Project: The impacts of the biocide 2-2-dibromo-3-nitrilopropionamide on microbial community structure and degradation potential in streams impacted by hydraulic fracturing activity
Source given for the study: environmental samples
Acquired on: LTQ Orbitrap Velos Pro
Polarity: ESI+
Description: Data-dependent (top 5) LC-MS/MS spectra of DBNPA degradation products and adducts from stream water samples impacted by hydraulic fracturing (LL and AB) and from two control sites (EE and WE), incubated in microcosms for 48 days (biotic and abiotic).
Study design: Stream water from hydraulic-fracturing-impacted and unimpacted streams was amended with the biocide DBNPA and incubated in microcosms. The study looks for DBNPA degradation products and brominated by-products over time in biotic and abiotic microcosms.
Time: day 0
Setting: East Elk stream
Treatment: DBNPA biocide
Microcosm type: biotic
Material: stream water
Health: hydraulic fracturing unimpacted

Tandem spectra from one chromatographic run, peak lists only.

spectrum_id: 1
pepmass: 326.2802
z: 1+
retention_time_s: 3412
ms2:
  100.112: 7
  111.044: 1
  128.070: 2
  139.087: 1
  147.117: 1
  166.159: 1
  182.154: 10
  182.191: 4
  192.139: 2
  199.217: 7
  209.165: 100
  210.149: 86
  210.169: 1
  226.192: 3
  227.175: 42
  233.037: 1
  281.195: 1
  299.045: 2
  308.270: 98
  309.254: 4
  309.274: 2
  326.280: 2

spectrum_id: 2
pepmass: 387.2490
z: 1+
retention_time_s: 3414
ms2:
  279.028: 1
  337.211: 3
  338.216: 20
  355.222: 4
  356.226: 27
  369.238: 11
  370.073: 3
  370.094: 2
  370.242: 100

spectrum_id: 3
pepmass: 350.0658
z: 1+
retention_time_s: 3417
ms2:
  304.024: 16
  322.034: 100
  323.038: 1
  340.045: 2
  350.066: 10

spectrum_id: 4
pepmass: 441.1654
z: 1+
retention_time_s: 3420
ms2:
  174.019: 1
  202.050: 27
  203.053: 3
  265.061: 7
  266.065: 1
  306.077: 1
  331.072: 4
  366.088: 7
  367.088: 2
  394.082: 14
  395.066: 25
  396.070: 5
  396.126: 3
  412.093: 100
  413.077: 96
  414.081: 14
  422.114: 74
  422.299: 1
  423.117: 26
  423.333: 4
  424.121: 2
  424.317: 3

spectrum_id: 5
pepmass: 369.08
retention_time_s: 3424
ms2:
  210.149: 3
  227.176: 1
  228.160: 1
  242.175: 2
  322.035: 2
  337.212: 29
  340.045: 2
  350.066: 100
  351.069: 40

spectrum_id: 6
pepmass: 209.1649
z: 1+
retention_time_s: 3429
ms2:
  82.065: 3
  83.085: 5
  84.081: 2
  96.081: 5
  98.096: 2
  100.112: 100
  110.060: 11
  122.060: 3
  127.087: 63
  135.081: 1
  139.087: 98
  166.159: 1
  192.138: 5
  209.165: 4

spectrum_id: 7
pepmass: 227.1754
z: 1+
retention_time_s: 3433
ms2:
  51.057: 1
  55.045: 2
  59.082: 1
  93.930: 1
  100.112: 3
  101.115: 2
  117.139: 2
  118.142: 2
  125.115: 1
  126.125: 1
  159.104: 14
  160.126: 1
  181.037: 1
  196.195: 1
  210.168: 100
  212.080: 1

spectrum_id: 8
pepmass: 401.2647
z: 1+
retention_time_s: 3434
ms2:
  228.179: 1
  229.163: 1
  242.175: 1
  243.179: 2
  337.212: 5
  338.216: 21
  369.238: 17
  370.242: 100
  384.258: 5

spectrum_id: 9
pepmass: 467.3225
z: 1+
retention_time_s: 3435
ms2:
  209.165: 12
  210.149: 6
  226.192: 2
  241.155: 2
  326.280: 4
  336.228: 9
  337.212: 19
  354.239: 18
  377.009: 9
  421.996: 16
  423.064: 24
  424.045: 2
  431.302: 3
  439.054: 3
  440.006: 3
  441.075: 2
  448.995: 4
  449.079: 5
  449.312: 100
  449.349: 30
  450.025: 5
  450.296: 4

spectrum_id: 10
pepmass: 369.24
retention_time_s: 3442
ms2:
  210.149: 15
  227.176: 4
  228.159: 6
  242.175: 8
  337.212: 100
  350.066: 10
  351.069: 29

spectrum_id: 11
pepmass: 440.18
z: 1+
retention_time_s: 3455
ms2:
  202.050: 17
  265.061: 4
  296.237: 1
  331.071: 3
  366.087: 6
  376.082: 1
  377.112: 1
  394.082: 9
  395.065: 13
  395.124: 100
  412.093: 74
  412.135: 1
  413.077: 48
  421.317: 1
  422.114: 51
  423.116: 3

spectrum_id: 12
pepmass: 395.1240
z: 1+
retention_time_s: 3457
ms2:
  323.082: 2
  350.066: 4
  367.072: 11
  377.113: 100

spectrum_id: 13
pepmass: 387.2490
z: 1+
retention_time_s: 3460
ms2:
  209.165: 1
  210.149: 5
  227.175: 5
  228.159: 4
  242.175: 4
  259.202: 2
  337.212: 50
  355.223: 33
  369.238: 100

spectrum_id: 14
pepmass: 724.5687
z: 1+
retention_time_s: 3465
ms2:
  318.868: 2
  333.679: 2
  349.991: 2
  453.339: 4
  466.079: 2
  496.037: 2
  505.103: 17
  506.106: 37
  518.228: 2
  523.114: 43
  524.118: 100
  563.810: 2
  616.173: 16
  637.223: 2
  643.101: 5
  661.108: 8
  670.063: 18
  671.067: 7
  679.119: 7
  679.411: 35
  699.008: 3
  706.203: 6

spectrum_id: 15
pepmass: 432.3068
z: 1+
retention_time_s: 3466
ms2:
  158.905: 1
  253.894: 1
  318.922: 1
  319.726: 1
  320.920: 3
  322.917: 2
  342.308: 1
  351.200: 1
  370.072: 1
  386.087: 4
  387.090: 34
  387.133: 2
  387.180: 10
  388.080: 3
  396.050: 12
  397.055: 3
  414.080: 100
  414.149: 2
  414.240: 1
  415.063: 4
  426.444: 1

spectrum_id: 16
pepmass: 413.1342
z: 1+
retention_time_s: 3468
ms2:
  174.018: 3
  175.003: 5
  304.025: 1
  305.092: 2
  305.116: 2
  306.076: 5
  323.082: 2
  324.085: 4
  341.091: 2
  342.095: 4
  367.071: 4
  368.075: 8
  369.080: 18
  378.117: 2
  385.083: 4
  386.085: 7
  386.170: 2
  395.066: 52
  396.069: 100
  396.128: 14
  397.072: 11
  404.782: 2

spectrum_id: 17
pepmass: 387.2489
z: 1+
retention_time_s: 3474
ms2:
  202.050: 1
  227.174: 1
  245.200: 1
  279.029: 3
  337.212: 5
  338.216: 17
  355.223: 9
  356.226: 26
  369.238: 25
  370.075: 1
  370.094: 2
  370.242: 100

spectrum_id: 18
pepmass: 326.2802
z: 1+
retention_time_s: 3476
ms2:
  100.112: 8
  111.044: 2
  127.087: 1
  128.071: 2
  147.117: 2
  149.133: 1
  166.159: 2
  182.154: 9
  182.190: 5
  192.139: 3
  199.217: 7
  209.165: 100
  210.149: 90
  210.169: 2
  226.192: 2
  227.175: 44
  304.060: 1
  308.029: 1
  308.193: 1
  308.217: 1
  308.270: 95
  309.254: 5

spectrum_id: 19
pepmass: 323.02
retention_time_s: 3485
ms2:
  214.074: 2
  251.034: 9
  276.029: 1
  294.040: 10
  294.076: 2
  295.024: 11
  295.043: 2
  304.024: 100
  305.028: 24
  323.019: 13

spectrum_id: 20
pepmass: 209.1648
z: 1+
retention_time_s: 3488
ms2:
  82.065: 4
  83.086: 5
  84.081: 2
  96.081: 5
  98.097: 1
  100.112: 94
  110.060: 12
  122.060: 3
  126.091: 1
  127.087: 64
  135.081: 6
  139.087: 100
  166.159: 1
  192.138: 7
  209.165: 4

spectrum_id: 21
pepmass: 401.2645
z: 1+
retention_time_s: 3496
ms2:
  227.176: 1
  228.159: 1
  229.163: 1
  242.175: 2
  243.179: 2
  308.969: 1
  337.212: 7
  338.216: 21
  369.239: 30
  370.242: 100
  383.254: 1
  384.258: 6

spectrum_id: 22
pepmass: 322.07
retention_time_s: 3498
ms2:
  175.002: 1
  213.066: 1
  214.074: 1
  276.029: 4
  294.040: 37
  294.076: 8
  303.040: 12
  304.024: 100
  322.071: 12

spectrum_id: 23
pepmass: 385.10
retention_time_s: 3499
ms2:
  175.003: 20
  199.063: 2
  210.079: 6
  237.067: 2
  243.178: 3
  275.996: 2
  277.003: 4
  304.024: 5
  312.067: 2
  313.097: 7
  314.082: 2
  334.728: 3
  350.066: 10
  353.207: 7
  356.056: 32
  357.059: 11
  357.087: 8
  366.060: 5
  367.092: 12
  367.222: 2
  368.077: 100
  375.295: 3

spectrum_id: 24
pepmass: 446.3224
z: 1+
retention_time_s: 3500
ms2:
  233.140: 6
  276.028: 6
  349.015: 8
  366.269: 6
  383.088: 15
  383.208: 8
  398.241: 19
  401.077: 8
  401.175: 33
  401.769: 11
  403.092: 16
  411.061: 8
  414.081: 11
  414.224: 15
  417.975: 18
  428.040: 24
  428.098: 12
  428.128: 7
  429.072: 100
  429.270: 44
  430.090: 22
  436.335: 7

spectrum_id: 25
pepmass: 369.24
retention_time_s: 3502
ms2:
  210.149: 11
  227.175: 4
  228.160: 5
  242.175: 7
  323.038: 1
  337.212: 100
  350.066: 37
  351.069: 69
  359.214: 4
  359.716: 1
  360.212: 2

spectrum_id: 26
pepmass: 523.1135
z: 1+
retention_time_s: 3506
ms2:
  412.045: 11
  413.049: 3
  430.056: 11
  431.059: 3
  477.072: 2
  487.092: 5
  488.096: 1
  495.082: 4
  496.087: 1
  505.103: 100
  505.400: 2
  506.106: 54
  523.109: 1

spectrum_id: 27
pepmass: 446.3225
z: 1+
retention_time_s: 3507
ms2:
  112.911: 3
  209.166: 4
  215.175: 3
  305.186: 4
  341.178: 3
  348.012: 4
  350.009: 7
  384.076: 3
  391.071: 7
  402.179: 4
  403.093: 6
  411.060: 6
  412.046: 5
  420.064: 4
  429.072: 100
  429.107: 7
  429.285: 31
  430.054: 5
  430.075: 12
  431.085: 10
  437.830: 4
  438.829: 7

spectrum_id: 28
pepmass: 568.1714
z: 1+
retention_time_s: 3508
ms2:
  201.102: 26
  202.106: 17
  209.165: 16
  336.229: 9
  343.307: 79
  350.066: 36
  351.069: 53
  368.077: 90
  369.080: 100
  435.334: 41
  453.344: 73
  461.112: 7
  506.106: 58
  524.116: 81
  533.153: 6
  541.067: 13
  550.990: 6
  551.045: 7
  551.077: 13
  551.164: 88
  551.464: 30
  552.003: 8

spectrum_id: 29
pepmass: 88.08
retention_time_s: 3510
ms2:
  58.065: 4
  70.065: 100
  71.049: 21
  77.048: 4
  80.887: 4
  84.059: 4

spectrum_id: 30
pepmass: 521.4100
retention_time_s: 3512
ms2:
  168.175: 5
  209.165: 11
  210.149: 3
  227.176: 1
  277.228: 8
  278.212: 2
  294.254: 7
  295.238: 10
  313.249: 2
  336.228: 10
  393.359: 1
  394.343: 5
  404.291: 4
  411.370: 3
  435.334: 14
  436.318: 1
  453.344: 30
  476.146: 1
  485.386: 1
  503.089: 10
  503.396: 100
  504.096: 5

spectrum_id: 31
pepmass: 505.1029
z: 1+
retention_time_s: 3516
ms2:
  384.051: 4
  412.046: 72
  413.049: 15
  487.093: 100
  488.097: 26
  505.100: 3

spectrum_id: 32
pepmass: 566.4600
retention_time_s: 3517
ms2:
  201.102: 7
  297.070: 4
  350.065: 11
  368.077: 13
  435.333: 30
  436.339: 4
  453.344: 100
  454.347: 21
  460.128: 5
  474.108: 17
  484.199: 7
  503.087: 7
  521.097: 32
  521.146: 28
  538.025: 6
  548.146: 23
  548.419: 24
  548.874: 5
  548.997: 7
  549.092: 10
  557.423: 43
  557.924: 23

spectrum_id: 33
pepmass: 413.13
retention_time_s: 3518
ms2:
  175.003: 4
  238.074: 1
  279.029: 2
  304.024: 6
  323.082: 8
  341.092: 8
  356.055: 1
  366.087: 2
  368.077: 20
  369.063: 1
  377.113: 1
  384.050: 30
  385.054: 9
  385.082: 2
  394.083: 5
  395.066: 100
  395.125: 7

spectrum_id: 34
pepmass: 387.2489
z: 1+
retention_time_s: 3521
ms2:
  210.149: 4
  227.176: 4
  228.160: 4
  242.175: 4
  259.202: 2
  337.212: 47
  355.223: 32
  369.078: 1
  369.238: 100

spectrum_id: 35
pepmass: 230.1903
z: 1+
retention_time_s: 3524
ms2:
  160.112: 1
  172.112: 1
  173.120: 22
  186.128: 1
  230.190: 100

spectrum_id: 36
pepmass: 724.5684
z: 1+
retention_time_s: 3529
ms2:
  199.979: 2
  384.174: 2
  444.775: 2
  453.340: 3
  505.105: 17
  506.109: 41
  523.116: 49
  524.119: 100
  616.173: 9
  631.157: 3
  643.096: 2
  650.911: 2
  661.112: 4
  670.063: 15
  671.072: 3
  679.121: 5
  679.415: 21
  706.117: 2
  706.203: 5
  707.107: 2
  715.934: 2
  719.997: 2

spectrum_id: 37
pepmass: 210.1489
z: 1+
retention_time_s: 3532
ms2:
  84.081: 2
  98.096: 2
  100.076: 2
  100.112: 19
  101.115: 3
  110.060: 3
  111.044: 7
  112.076: 2
  126.091: 7
  127.087: 9
  128.071: 20
  139.087: 13
  140.071: 6
  140.090: 5
  142.086: 2
  147.117: 2
  164.143: 8
  166.159: 5
  174.128: 1
  175.112: 2
  182.154: 100
  192.138: 31

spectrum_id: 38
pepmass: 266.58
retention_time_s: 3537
ms2:
  179.047: 4
  185.979: 4
  186.968: 1
  187.977: 5
  231.061: 2
  244.060: 55
  245.058: 20
  252.057: 2
  253.065: 100
  262.070: 2

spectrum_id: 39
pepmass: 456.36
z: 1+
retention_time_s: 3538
ms2:
  209.165: 6
  210.149: 2
  210.168: 7
  211.152: 2
  211.172: 3
  212.164: 1
  226.191: 3
  227.195: 3
  228.175: 5
  228.198: 1
  245.201: 9
  336.228: 2
  337.232: 5
  338.234: 8
  354.254: 7
  355.238: 18
  419.329: 4
  435.333: 4
  436.337: 1
  437.339: 83
  438.344: 11
  456.358: 100

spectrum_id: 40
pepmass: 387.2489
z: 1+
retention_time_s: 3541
ms2:
  120.023: 1
  202.050: 5
  203.053: 2
  228.181: 1
  259.217: 1
  279.029: 5
  305.986: 2
  307.987: 2
  337.213: 5
  338.216: 19
  355.223: 8
  356.226: 23
  360.049: 1
  360.092: 1
  360.097: 1
  364.718: 3
  369.087: 2
  369.238: 27
  370.066: 1
  370.092: 7
  370.242: 100
  378.221: 1

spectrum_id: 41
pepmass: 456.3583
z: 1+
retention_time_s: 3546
ms2:
  172.112: 5
  184.170: 7
  186.128: 1
  210.168: 1
  212.165: 8
  228.175: 26
  245.201: 49
  311.248: 1
  339.244: 1
  341.259: 2
  354.254: 33
  355.238: 100
  436.337: 2
  438.112: 1
  438.347: 54
  456.358: 63

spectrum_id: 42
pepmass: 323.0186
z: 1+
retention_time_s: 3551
ms2:
  175.002: 1
  223.039: 1
  251.034: 11
  295.024: 14
  304.024: 100
  305.028: 20
  323.019: 18

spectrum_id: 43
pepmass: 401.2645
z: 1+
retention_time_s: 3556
ms2:
  228.179: 1
  242.175: 1
  243.179: 2
  337.212: 4
  338.216: 21
  369.238: 17
  370.242: 100
  384.257: 6

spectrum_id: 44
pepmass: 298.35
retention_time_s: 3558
ms2:
  108.044: 1
  158.976: 1
  159.980: 1
  160.973: 5
  174.989: 1
  176.039: 2
  177.042: 1
  178.036: 2
  186.989: 1
  200.987: 2
  201.005: 1
  201.990: 4
  202.984: 16
  213.005: 2
  231.015: 1
  253.165: 1
  255.009: 2
  256.012: 6
  257.006: 21
  280.097: 1
  289.079: 4
  298.347: 100

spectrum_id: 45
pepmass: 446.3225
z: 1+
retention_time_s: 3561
ms2:
  131.975: 13
  205.094: 11
  217.179: 12
  233.140: 12
  237.801: 12
  316.281: 12
  317.285: 21
  336.187: 12
  336.208: 14
  375.076: 14
  376.294: 11
  383.088: 39
  383.207: 16
  383.243: 16
  401.174: 55
  401.770: 18
  411.060: 27
  428.038: 14
  428.093: 49
  429.071: 100
  429.267: 22
  437.042: 11

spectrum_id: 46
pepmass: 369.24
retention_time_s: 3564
ms2:
  210.149: 12
  227.176: 4
  228.160: 5
  242.175: 7
  337.212: 100
  350.066: 15
  351.069: 42

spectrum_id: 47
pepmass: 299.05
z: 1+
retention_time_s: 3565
ms2:
  108.044: 2
  109.076: 3
  158.976: 3
  159.980: 2
  160.973: 26
  174.989: 6
  176.039: 11
  177.042: 3
  178.036: 9
  186.989: 6
  200.987: 6
  201.005: 4
  201.990: 10
  202.984: 67
  212.011: 2
  213.005: 8
  231.015: 5
  255.009: 5
  256.012: 16
  257.006: 100
  289.079: 8

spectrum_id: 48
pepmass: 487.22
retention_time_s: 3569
ms2:
  225.164: 3
  227.180: 2
  243.174: 2
  245.190: 8
  260.201: 2
  262.217: 5
  278.211: 3
  306.206: 4
  307.202: 2
  351.243: 5
  353.259: 3
  360.151: 1
  369.254: 10
  371.270: 76
  372.253: 3
  377.180: 2
  387.264: 8
  389.280: 92
  407.290: 25
  451.196: 17
  468.194: 2
  469.207: 100

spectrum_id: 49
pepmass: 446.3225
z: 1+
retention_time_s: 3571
ms2:
  127.141: 5
  143.145: 5
  203.117: 6
  273.743: 5
  273.775: 5
  305.187: 9
  306.025: 5
  329.654: 6
  348.013: 5
  356.650: 5
  379.798: 5
  384.072: 8
  401.769: 7
  402.091: 6
  411.066: 6
  412.046: 7
  412.073: 6
  417.795: 5
  429.071: 100
  429.286: 50
  430.054: 14
  430.074: 14

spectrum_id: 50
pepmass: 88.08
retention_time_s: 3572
ms2:
  55.005: 5
  63.883: 5
  70.065: 100
  71.049: 23

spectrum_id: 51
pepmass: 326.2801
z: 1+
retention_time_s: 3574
ms2:
  100.112: 7
  117.139: 2
  128.071: 2
  139.087: 2
  147.117: 1
  166.159: 3
  182.154: 9
  182.190: 5
  192.138: 2
  199.217: 6
  209.165: 100
  210.149: 88
  226.192: 1
  227.176: 43
  233.037: 1
  304.059: 2
  307.985: 4
  308.270: 97
  309.181: 1
  309.254: 4
  317.049: 2
  326.280: 2

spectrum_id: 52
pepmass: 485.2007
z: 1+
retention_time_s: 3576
ms2:
  225.164: 18
  242.190: 3
  243.174: 11
  260.201: 9
  261.185: 2
  278.211: 21
  337.212: 2
  340.127: 2
  341.111: 3
  351.243: 35
  352.227: 4
  357.154: 3
  358.138: 8
  369.254: 60
  370.238: 3
  387.264: 47
  405.275: 7
  440.124: 8
  449.180: 9
  449.312: 4
  467.190: 100
  467.326: 3

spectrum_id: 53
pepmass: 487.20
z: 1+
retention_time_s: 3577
ms2:
  225.164: 19
  242.190: 3
  243.174: 11
  260.201: 10
  261.185: 3
  278.211: 22
  342.125: 3
  343.109: 3
  351.243: 37
  352.229: 4
  352.245: 4
  360.136: 8
  369.254: 59
  370.256: 8
  371.271: 5
  387.264: 51
  388.267: 7
  389.281: 6
  405.275: 8
  451.177: 8
  468.194: 16
  469.188: 100

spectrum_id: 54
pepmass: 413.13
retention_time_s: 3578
ms2:
  174.019: 2
  175.003: 3
  202.050: 1
  238.074: 1
  265.060: 1
  279.029: 1
  304.024: 3
  305.116: 1
  323.081: 8
  341.092: 7
  366.087: 4
  367.089: 1
  368.077: 38
  377.113: 2
  384.050: 8
  385.054: 2
  385.082: 3
  394.034: 1
  394.082: 11
  395.066: 100
  395.125: 13

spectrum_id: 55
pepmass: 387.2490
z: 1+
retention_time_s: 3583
ms2:
  209.165: 1
  210.149: 4
  227.175: 5
  228.159: 4
  242.175: 4
  259.202: 2
  337.212: 50
  355.223: 32
  369.078: 1
  369.238: 100

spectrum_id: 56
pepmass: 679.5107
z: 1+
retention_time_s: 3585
ms2:
  209.166: 8
  210.150: 4
  226.193: 4
  326.283: 8
  336.231: 15
  337.215: 4
  417.326: 3
  435.336: 30
  436.321: 8
  436.338: 6
  452.363: 17
  453.346: 7
  552.452: 4
  562.400: 10
  563.404: 3
  569.479: 5
  643.496: 9
  644.499: 3
  661.506: 100
  662.509: 49
  663.513: 6
  679.516: 53

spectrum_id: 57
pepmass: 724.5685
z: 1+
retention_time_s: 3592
ms2:
  309.188: 5
  351.368: 4
  401.931: 4
  505.106: 15
  506.108: 30
  523.116: 40
  524.120: 100
  585.555: 4
  591.360: 5
  616.173: 11
  635.388: 5
  670.064: 36
  671.060: 9
  672.944: 4
  679.127: 8
  679.414: 59
  689.084: 10
  700.502: 4
  706.110: 7
  707.104: 11
  707.152: 5
  721.012: 4

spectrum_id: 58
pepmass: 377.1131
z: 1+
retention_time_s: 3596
ms2:
  303.040: 3
  321.051: 14
  331.071: 20
  349.082: 100
  377.113: 1

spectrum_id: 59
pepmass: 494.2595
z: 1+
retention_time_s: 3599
ms2:
  155.070: 13
  156.074: 5
  173.081: 5
  191.091: 6
  241.107: 5
  242.110: 4
  259.117: 36
  260.121: 26
  277.128: 25
  278.131: 23
  345.154: 45
  346.158: 53
  363.165: 88
  364.168: 100
  431.191: 18
  432.195: 32
  449.202: 47
  450.205: 73
  459.098: 4
  467.050: 11
  477.071: 34
  477.108: 51

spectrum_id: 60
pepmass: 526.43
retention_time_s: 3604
ms2:
  182.945: 3
  204.164: 4
  299.937: 3
  338.223: 4
  347.897: 4
  370.440: 3
  377.815: 3
  435.131: 7
  453.344: 23
  454.070: 7
  458.732: 3
  481.301: 5
  482.098: 4
  490.485: 5
  497.854: 4
  498.060: 9
  504.593: 4
  508.112: 100
  508.998: 58
  509.057: 7
  517.327: 4
  517.866: 4

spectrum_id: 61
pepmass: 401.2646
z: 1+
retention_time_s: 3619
ms2:
  242.175: 2
  243.179: 2
  337.212: 4
  338.216: 21
  369.238: 16
  370.242: 100
  384.258: 5

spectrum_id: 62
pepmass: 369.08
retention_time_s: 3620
ms2:
  210.149: 2
  228.159: 1
  242.175: 1
  322.035: 2
  323.038: 1
  337.212: 20
  341.092: 2
  350.066: 100
  351.069: 90
  359.214: 3

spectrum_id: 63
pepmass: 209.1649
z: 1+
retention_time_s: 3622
ms2:
  82.065: 4
  83.085: 5
  84.081: 3
  96.081: 7
  98.096: 2
  100.112: 100
  110.060: 11
  122.060: 2
  126.091: 1
  127.087: 66
  135.080: 1
  139.087: 96
  166.159: 1
  192.138: 6
  209.165: 5
